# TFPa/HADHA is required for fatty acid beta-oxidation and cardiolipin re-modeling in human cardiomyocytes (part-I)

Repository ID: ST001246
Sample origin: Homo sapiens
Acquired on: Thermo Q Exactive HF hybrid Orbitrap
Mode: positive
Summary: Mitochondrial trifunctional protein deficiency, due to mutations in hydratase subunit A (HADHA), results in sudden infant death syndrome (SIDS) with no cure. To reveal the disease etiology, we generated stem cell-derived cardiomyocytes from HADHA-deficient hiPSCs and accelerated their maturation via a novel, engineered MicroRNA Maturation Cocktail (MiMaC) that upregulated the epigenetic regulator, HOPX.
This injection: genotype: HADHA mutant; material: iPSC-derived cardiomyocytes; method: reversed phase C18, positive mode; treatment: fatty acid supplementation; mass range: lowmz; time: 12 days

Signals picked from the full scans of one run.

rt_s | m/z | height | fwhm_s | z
413 | 198.1767 | 2.4e5 | 4 | -
413 | 679.7073 | 2.2e5 | 3 | 1
414 | 214.0693 | 2.2e5 | 7 | -
415 | 733.7185 | 8.6e5 | 4 | -
415 | 600.5691 | 4.5e5 | 3 | 1
415 | 690.6509 | 3.9e5 | 4 | -
415 | 666.6945 | 3.1e5 | 4 | -
415 | 628.6026 | 1.4e6 | 5 | 1
415 | 124.0870 | 4.1e5 | 77 | -
415 | 747.7344 | 2.9e5 | 4 | 1
416 | 734.7216 | 3.6e5 | 5 | -
416 | 750.5579 | 2.5e5 | 5 | -
417 | 620.5976 | 1.7e6 | 5 | 1
417 | 642.5796 | 1.3e6 | 4 | 1
417 | 602.5872 | 5.0e5 | 4 | 1
417 | 785.6249 | 4.5e5 | 5 | 1
417 | 432.2381 | 2.7e5 | 15 | -
417 | 707.7021 | 2.5e5 | 3 | -
418 | 214.1086 | 2.5e5 | 8 | -
418 | 130.1635 | 2.5e5 | 11 | -
419 | 225.2092 | 3.5e5 | 18 | -
419 | 802.6674 | 7.5e5 | 6 | 1
419 | 216.9227 | 4.4e5 | 16 | -
420 | 214.0702 | 2.7e5 | 6 | -
421 | 226.9513 | 3.7e5 | 17 | -
421 | 163.1328 | 3.2e6 | 10 | -
421 | 776.6525 | 5.9e5 | 4 | 1
421 | 437.3456 | 3.8e5 | 36 | -
421 | 579.2926 | 3.2e5 | 11 | -
421 | 279.1770 | 2.4e5 | 21 | -
422 | 693.5430 | 2.8e5 | 4 | 1
422 | 808.6213 | 2.6e5 | 4 | 1
422 | 325.2204 | 7.9e5 | 83 | -
422 | 1136.8026 | 4.0e5 | 4 | 1
422 | 1158.7842 | 4.0e5 | 4 | 1
423 | 828.6837 | 3.2e5 | 5 | 1
424 | 211.1935 | 3.9e5 | 18 | -
424 | 605.5116 | 3.5e5 | 4 | 1
424 | 651.5325 | 8.8e5 | 5 | 1
425 | 163.1328 | 3.2e6 | 4 | -
425 | 878.6998 | 7.4e5 | 5 | 1
425 | 646.5771 | 6.8e5 | 4 | 1
425 | 692.6193 | 4.8e5 | 5 | 1
425 | 130.1615 | 4.1e5 | 5 | -
425 | 389.3050 | 3.0e5 | 5 | -
426 | 685.5165 | 4.1e5 | 4 | 1
427 | 214.0705 | 2.8e5 | 7 | -
427 | 758.6059 | 2.4e6 | 6 | -
427 | 802.5697 | 5.7e5 | 5 | 1
427 | 732.5903 | 3.9e5 | 5 | -
428 | 214.1121 | 2.1e5 | 3 | -
429 | 759.6092 | 1.1e6 | 6 | 1
429 | 317.1149 | 4.9e5 | 19 | -
429 | 214.1087 | 3.2e5 | 6 | -
429 | 780.5880 | 8.6e5 | 6 | 1
429 | 666.6394 | 5.0e5 | 5 | 1
429 | 688.6218 | 5.0e5 | 4 | 1
429 | 695.5589 | 1.3e6 | 4 | 1
429 | 634.6138 | 2.4e5 | 3 | 1
430 | 464.3733 | 2.9e5 | 28 | 1
430 | 856.6184 | 2.1e5 | 4 | 1
430 | 834.6374 | 6.9e5 | 4 | 1
430 | 130.1614 | 5.0e5 | 1 | -
431 | 198.1767 | 3.0e5 | 28 | -
431 | 653.5481 | 7.2e5 | 4 | 1
431 | 648.5928 | 3.8e5 | 5 | 1
431 | 435.3217 | 3.3e5 | 28 | 1
432 | 841.7163 | 2.3e6 | 5 | 1
432 | 863.6980 | 6.2e5 | 5 | 1
432 | 631.5653 | 3.1e5 | 4 | 1
432 | 852.6872 | 2.3e5 | 6 | -
433 | 144.1747 | 6.2e5 | 56 | -
433 | 130.1647 | 2.4e5 | 9 | -
433 | 844.6792 | 1.8e6 | 4 | 1
433 | 760.5844 | 6.3e5 | 6 | 1
433 | 866.6606 | 6.2e5 | 4 | 1
433 | 203.9213 | 6.2e5 | 4 | -
433 | 905.6702 | 4.8e5 | 5 | 1
433 | 130.1613 | 4.7e5 | 4 | -
433 | 203.9275 | 3.9e5 | 4 | 2
433 | 204.1721 | 3.2e5 | 4 | -
433 | 204.1782 | 2.2e5 | 4 | -
434 | 895.6408 | 8.0e5 | 6 | 1
434 | 818.6631 | 5.9e5 | 4 | 1
434 | 184.0734 | 3.0e5 | 4 | -
434 | 838.1836 | 1.1e6 | 4 | 1
434 | 853.6544 | 4.3e5 | 4 | 1
434 | 654.5679 | 4.0e5 | 4 | 1
434 | 867.1632 | 3.1e5 | 4 | 2
435 | 690.6036 | 2.8e6 | 4 | 1
435 | 870.6952 | 1.0e6 | 5 | 1
435 | 651.5325 | 5.0e5 | 6 | -
435 | 646.5774 | 4.4e5 | 4 | -
436 | 695.5590 | 3.2e6 | 4 | 1
436 | 784.6215 | 6.2e5 | 10 | 1
436 | 718.6367 | 3.8e5 | 4 | 1
436 | 748.6815 | 2.4e5 | 4 | 1
436 | 806.6031 | 2.4e5 | 10 | 1
436 | 711.5331 | 2.2e5 | 4 | 1
436 | 717.6162 | 2.2e5 | 4 | -
436 | 279.1524 | 4.7e5 | 3 | -
436 | 685.5153 | 3.4e5 | 4 | 1
436 | 361.2737 | 2.2e5 | 4 | -
436 | 652.5359 | 2.5e5 | 4 | -
437 | 734.6662 | 2.9e5 | 4 | 1
438 | 214.0703 | 2.6e5 | 3 | -
439 | 225.2093 | 3.4e5 | 6 | -
439 | 413.2662 | 2.3e6 | 7 | 1
439 | 132.1383 | 7.0e5 | 42 | -
439 | 577.5169 | 3.9e5 | 3 | 1
439 | 216.9228 | 3.6e5 | 5 | -
439 | 338.3418 | 2.5e5 | 5 | -
439 | 537.3950 | 2.4e5 | 3 | -
439 | 579.2931 | 2.2e5 | 5 | -
440 | 603.5325 | 5.8e5 | 5 | 1
440 | 130.1628 | 4.5e5 | 3 | -
441 | 214.0800 | 1.1e6 | 26 | -
441 | 214.0740 | 5.1e5 | 35 | -
441 | 270.2297 | 3.5e5 | 5 | -
442 | 130.1533 | 2.1e5 | 12 | -
442 | 279.1452 | 2.5e5 | 23 | -
442 | 832.2404 | 2.3e5 | 4 | -
443 | 341.3051 | 1.6e6 | 5 | 1
443 | 687.5152 | 7.7e5 | 5 | 1
443 | 597.5452 | 1.5e6 | 4 | 1
443 | 313.2736 | 1.5e6 | 4 | 1
443 | 153.6401 | 3.1e5 | 4 | -
443 | 144.8809 | 2.2e5 | 3 | -
443 | 642.6037 | 2.6e6 | 5 | 1
443 | 684.6502 | 1.6e6 | 4 | 1
443 | 635.5012 | 1.4e6 | 4 | 1
443 | 698.6660 | 1.4e6 | 5 | 1
443 | 677.4861 | 9.8e5 | 5 | 1
443 | 670.6347 | 5.5e5 | 4 | 1
443 | 810.6375 | 4.1e5 | 4 | 1
443 | 139.1230 | 4.1e5 | 4 | -
443 | 154.8788 | 2.9e5 | 4 | -
443 | 656.6194 | 2.6e5 | 4 | -
443 | 704.5053 | 2.4e5 | 6 | -
444 | 897.6780 | 2.4e5 | 7 | -
446 | 131.1624 | 2.7e6 | 30 | -
446 | 605.5502 | 1.1e6 | 5 | 1
446 | 214.0993 | 9.5e5 | 8 | -
446 | 668.6193 | 9.1e5 | 3 | 1
446 | 339.2897 | 5.8e5 | 3 | 1
446 | 721.5968 | 5.7e5 | 4 | 1
446 | 724.6817 | 5.2e5 | 3 | 1
446 | 661.5171 | 4.8e5 | 3 | 1
446 | 710.6662 | 4.5e5 | 3 | 1
446 | 703.5019 | 3.2e5 | 4 | -
446 | 663.4534 | 2.9e5 | 10 | -
446 | 750.5579 | 2.3e5 | 9 | -
446 | 666.6034 | 1.1e6 | 6 | -
446 | 671.5603 | 9.1e5 | 4 | 1
446 | 828.6478 | 2.7e5 | 5 | -
448 | 667.6062 | 5.4e5 | 5 | -
448 | 817.7155 | 4.2e5 | 5 | 1
448 | 580.6026 | 6.4e5 | 5 | 1
448 | 721.7178 | 3.3e5 | 4 | -
449 | 834.6794 | 1.4e6 | 5 | 1
449 | 192.1384 | 4.0e5 | 44 | -
449 | 735.7340 | 2.9e6 | 4 | 1
449 | 749.7495 | 1.3e6 | 5 | 1
449 | 692.6667 | 8.6e5 | 5 | 1
449 | 686.5852 | 3.4e5 | 5 | 1
449 | 728.5691 | 3.1e5 | 5 | -
449 | 706.6819 | 2.8e5 | 4 | 1
449 | 162.1541 | 2.7e5 | 5 | -
449 | 802.6315 | 2.6e5 | 5 | 1
449 | 269.2264 | 2.0e6 | 4 | 1
449 | 812.6977 | 1.1e6 | 4 | 1
450 | 214.1054 | 5.7e5 | 20 | -
450 | 214.0706 | 3.2e5 | 3 | -
450 | 948.7623 | 2.3e5 | 4 | 1
451 | 604.6027 | 2.7e6 | 4 | 1
451 | 709.7183 | 1.1e6 | 4 | 1
451 | 723.7337 | 5.9e5 | 4 | 1
451 | 666.6510 | 2.3e5 | 5 | -
453 | 632.6339 | 2.5e6 | 4 | 1
453 | 719.7392 | 5.7e5 | 4 | 1
453 | 606.6185 | 2.8e6 | 4 | 1
453 | 654.6159 | 6.4e5 | 4 | 1
453 | 693.7231 | 5.4e5 | 4 | 1
454 | 628.6005 | 6.4e5 | 4 | 1
454 | 213.2320 | 2.5e5 | 3 | -
454 | 214.9531 | 2.3e5 | 3 | -
454 | 653.5485 | 3.1e5 | 4 | 1
455 | 830.6998 | 7.1e5 | 5 | 1
455 | 130.1612 | 5.2e5 | 9 | -
455 | 369.3518 | 3.0e5 | 5 | 1
456 | 214.1087 | 2.5e5 | 15 | -
457 | 214.0706 | 2.2e5 | 8 | -
457 | 804.6840 | 2.4e5 | 3 | -
457 | 218.9198 | 2.3e5 | 21 | -
458 | 142.0040 | 2.3e5 | 16 | -
458 | 130.1533 | 2.1e5 | 12 | -
459 | 691.4185 | 2.5e5 | 5 | -
459 | 371.2405 | 2.3e5 | 8 | -
460 | 579.2929 | 3.8e5 | 10 | 1
462 | 655.5638 | 2.6e5 | 5 | 1
462 | 524.4590 | 8.3e5 | 7 | -
463 | 633.5432 | 1.3e6 | 4 | 1
463 | 628.5870 | 5.5e5 | 4 | 1
463 | 593.5507 | 4.2e5 | 5 | 1
463 | 650.6444 | 3.6e5 | 4 | 1
463 | 525.4632 | 4.8e5 | 6 | 1
463 | 679.5639 | 3.1e5 | 5 | 1
463 | 672.6262 | 3.0e5 | 4 | 1
463 | 279.1410 | 2.9e5 | 69 | -
463 | 674.6083 | 2.5e5 | 4 | -
464 | 547.4486 | 4.6e5 | 4 | 1
464 | 269.2093 | 4.5e5 | 4 | -
464 | 279.1452 | 2.4e5 | 4 | -
464 | 808.6187 | 2.3e5 | 3 | 1
464 | 692.6195 | 1.1e6 | 4 | 1
464 | 697.5747 | 9.6e5 | 4 | 1
464 | 786.6372 | 6.5e5 | 4 | 1
464 | 145.1012 | 5.3e5 | 5 | -
464 | 130.1638 | 4.4e5 | 8 | -
464 | 175.1482 | 2.8e5 | 4 | -
465 | 198.1768 | 2.5e5 | 7 | -
465 | 177.1638 | 2.5e5 | 4 | -
465 | 189.1638 | 4.6e5 | 5 | 1
465 | 213.1643 | 3.4e5 | 5 | -
465 | 419.3154 | 2.3e5 | 5 | -
465 | 173.1326 | 2.2e5 | 5 | -
466 | 663.4534 | 2.8e5 | 9 | 1
466 | 201.1637 | 2.8e5 | 5 | -
466 | 199.1482 | 2.2e5 | 5 | -
466 | 573.4643 | 9.0e5 | 5 | 1
466 | 135.0838 | 5.5e5 | 44 | -
467 | 551.4785 | 3.4e5 | 5 | 1
467 | 210.0842 | 2.6e5 | 2 | -
468 | 872.7096 | 2.4e5 | 5 | 1
469 | 550.4746 | 6.3e5 | 5 | -
469 | 130.1614 | 5.1e5 | 3 | -
470 | 681.5793 | 4.3e5 | 4 | 1
470 | 650.6446 | 3.6e5 | 4 | -
470 | 672.6265 | 2.3e5 | 4 | -
471 | 658.6114 | 5.4e5 | 4 | 1
471 | 636.6292 | 5.3e5 | 4 | 1
471 | 225.2093 | 4.6e5 | 28 | -
471 | 676.6242 | 2.7e5 | 2 | -
471 | 211.1936 | 5.2e5 | 28 | -
471 | 198.1767 | 2.6e5 | 9 | -
471 | 163.1328 | 3.1e6 | 10 | -
471 | 843.7316 | 2.5e5 | 5 | 1
473 | 435.3217 | 2.7e5 | 27 | -
473 | 213.1910 | 2.2e5 | 3 | -
473 | 338.2326 | 5.1e5 | 80 | 1
473 | 579.2928 | 5.0e5 | 8 | 1
473 | 691.4182 | 2.7e5 | 8 | 1
474 | 226.9513 | 5.5e5 | 27 | -
474 | 130.1645 | 2.4e5 | 7 | -
474 | 214.0705 | 2.4e5 | 8 | -
475 | 323.1966 | 4.5e5 | 28 | -
475 | 317.1149 | 6.8e5 | 25 | 1
475 | 135.0838 | 5.1e5 | 5 | 1
475 | 164.9206 | 2.4e5 | 9 | -
475 | 537.3946 | 2.2e5 | 12 | 1
475 | 130.1533 | 2.1e5 | 10 | -
475 | 131.1624 | 2.8e6 | 6 | -
475 | 216.9227 | 6.0e5 | 27 | -
475 | 429.2402 | 2.8e5 | 8 | -
477 | 130.1613 | 4.8e5 | 10 | -
477 | 214.1015 | 9.4e5 | 13 | -
477 | 925.7085 | 3.1e5 | 2 | 1
477 | 213.2297 | 2.7e5 | 1 | -
477 | 214.9544 | 2.5e5 | 2 | -
479 | 131.1623 | 2.7e6 | 7 | -
479 | 715.5459 | 1.0e6 | 7 | 1
479 | 684.6517 | 5.6e5 | 6 | -
479 | 663.4531 | 3.1e5 | 11 | -
479 | 419.3152 | 3.0e5 | 4 | -
479 | 760.5844 | 2.9e5 | 5 | -
480 | 236.1675 | 1.3e6 | 7 | 1
480 | 129.1022 | 8.9e5 | 30 | -
480 | 627.5833 | 8.3e5 | 4 | -
480 | 161.8865 | 7.0e5 | 5 | -
480 | 814.6701 | 5.6e5 | 3 | 1
480 | 161.8907 | 4.2e5 | 5 | -
480 | 532.4391 | 4.2e5 | 8 | -
480 | 583.5659 | 3.2e5 | 3 | -
480 | 140.0681 | 2.9e5 | 4 | -
481 | 152.1393 | 7.4e5 | 4 | -
481 | 683.6291 | 3.3e5 | 4 | -
481 | 628.5859 | 2.2e5 | 3 | -
481 | 712.6812 | 3.2e6 | 6 | 1
481 | 726.6969 | 3.1e6 | 6 | 1
481 | 160.6477 | 2.4e6 | 4 | -
481 | 669.6143 | 2.3e6 | 4 | -
481 | 151.8885 | 1.8e6 | 4 | -
481 | 160.6520 | 1.5e6 | 4 | -
481 | 698.6662 | 1.5e6 | 6 | 1
481 | 269.2263 | 1.3e6 | 6 | -
481 | 151.8925 | 1.1e6 | 4 | -
481 | 160.8985 | 1.0e6 | 4 | -
481 | 668.6183 | 8.3e5 | 5 | -
481 | 160.9028 | 6.2e5 | 4 | -
481 | 706.5207 | 5.7e5 | 8 | -
481 | 707.5154 | 5.4e5 | 4 | -
481 | 152.1432 | 5.0e5 | 3 | -
481 | 371.2401 | 3.9e5 | 2 | -
481 | 685.6537 | 3.3e5 | 3 | -
481 | 162.1374 | 3.1e5 | 4 | -
481 | 656.6184 | 2.8e5 | 4 | -
481 | 709.5261 | 2.4e5 | 6 | -
481 | 161.1496 | 2.2e5 | 3 | -
482 | 694.6348 | 3.7e5 | 4 | 1
484 | 131.1623 | 2.7e6 | 7 | -
484 | 705.5173 | 1.4e6 | 8 | -
484 | 436.3418 | 1.0e6 | 24 | 1
484 | 325.2204 | 7.0e5 | 49 | -
484 | 925.7102 | 4.5e5 | 3 | 1
484 | 350.2541 | 3.4e5 | 13 | -
484 | 763.4761 | 2.8e5 | 2 | -
484 | 338.3415 | 2.8e5 | 7 | -
484 | 732.5357 | 2.6e5 | 2 | -
484 | 673.5743 | 2.4e5 | 5 | -
484 | 1037.8350 | 2.3e5 | 3 | 1
484 | 750.5575 | 2.3e5 | 4 | -
484 | 480.3961 | 2.2e5 | 3 | -
485 | 698.6421 | 5.6e5 | 4 | 1
486 | 676.6605 | 6.2e5 | 5 | 1
486 | 214.0800 | 1.3e6 | 7 | -
486 | 279.1449 | 2.8e5 | 24 | -
487 | 198.1766 | 2.6e5 | 4 | -
488 | 608.6335 | 7.3e5 | 4 | 1
488 | 369.3517 | 2.7e5 | 4 | -
488 | 632.6339 | 2.7e6 | 4 | 1
488 | 737.7497 | 1.2e6 | 4 | 1
488 | 751.7645 | 6.4e5 | 4 | 1
488 | 950.7782 | 3.2e5 | 4 | -
488 | 694.6815 | 3.1e5 | 4 | -
488 | 353.2517 | 2.8e5 | 14 | -
488 | 730.5846 | 2.2e5 | 4 | -
489 | 688.6010 | 2.3e5 | 4 | -
489 | 951.7811 | 2.2e5 | 4 | 1
490 | 124.0870 | 3.4e5 | 26 | -
491 | 634.6496 | 1.5e6 | 5 | 1
491 | 721.7546 | 4.3e5 | 3 | 1
491 | 195.1574 | 3.5e5 | 67 | -
491 | 656.6316 | 4.2e5 | 5 | 1
491 | 214.1086 | 2.3e5 | 14 | -
492 | 279.1735 | 2.1e5 | 3 | -
493 | 164.9205 | 2.1e5 | 16 | -
494 | 125.1074 | 4.3e5 | 103 | -
494 | 198.1766 | 2.6e5 | 5 | -
494 | 537.3948 | 2.3e5 | 7 | 1
494 | 218.9198 | 2.4e5 | 40 | -
495 | 214.0704 | 2.8e5 | 5 | -
496 | 580.2963 | 2.6e5 | 5 | -
497 | 342.1677 | 2.2e5 | 3 | -
498 | 125.1074 | 3.9e5 | 2 | -
498 | 198.1767 | 2.5e5 | 3 | -
499 | 131.1626 | 2.6e6 | 2 | -
499 | 661.5746 | 2.6e5 | 4 | 1
502 | 214.0706 | 2.4e5 | 4 | -
502 | 225.2092 | 5.2e5 | 46 | -
504 | 553.4936 | 3.0e5 | 6 | 1
505 | 214.0739 | 4.2e5 | 34 | -
505 | 131.1626 | 2.8e6 | 2 | -
505 | 552.4902 | 8.0e5 | 6 | -
506 | 214.1087 | 2.2e5 | 17 | -
506 | 131.1624 | 2.9e6 | 6 | -
507 | 124.0870 | 3.5e5 | 29 | -
508 | 812.6552 | 1.3e6 | 4 | 1
508 | 817.6106 | 1.0e6 | 4 | 1
508 | 795.6285 | 3.8e5 | 4 | 1
509 | 198.1767 | 2.8e5 | 12 | -
509 | 750.5573 | 2.7e5 | 7 | -
509 | 206.8939 | 2.6e5 | 22 | -
510 | 149.0303 | 2.2e5 | 13 | -
510 | 216.9227 | 6.4e5 | 43 | -
511 | 579.2928 | 7.0e5 | 19 | 1
511 | 226.9513 | 6.3e5 | 44 | -
511 | 129.1023 | 6.1e5 | 15 | -
511 | 537.3947 | 2.8e5 | 9 | -
512 | 317.1149 | 7.9e5 | 43 | 1
512 | 691.4183 | 4.2e5 | 10 | 1
512 | 429.2401 | 3.5e5 | 9 | 1
512 | 279.1735 | 2.6e5 | 20 | -
512 | 432.2379 | 2.5e5 | 32 | -
512 | 163.1328 | 3.2e6 | 34 | -
512 | 236.0726 | 8.7e5 | 43 | -
512 | 214.1017 | 1.0e6 | 33 | -
514 | 214.0331 | 3.8e5 | 4 | -
514 | 121.0285 | 2.9e5 | 60 | -
514 | 149.0168 | 2.7e5 | 2 | -
515 | 163.1328 | 3.0e6 | 3 | -
515 | 214.0705 | 2.4e5 | 4 | -
515 | 130.1533 | 2.2e5 | 11 | -
516 | 671.6378 | 3.9e5 | 5 | 1
516 | 196.1591 | 2.1e5 | 12 | -
516 | 135.0838 | 5.6e5 | 39 | -
517 | 675.5900 | 2.1e6 | 5 | 1
517 | 635.5971 | 5.6e5 | 4 | 1
517 | 130.1630 | 3.4e5 | 4 | -
517 | 670.6345 | 8.1e5 | 4 | -
518 | 211.1935 | 6.8e5 | 44 | -
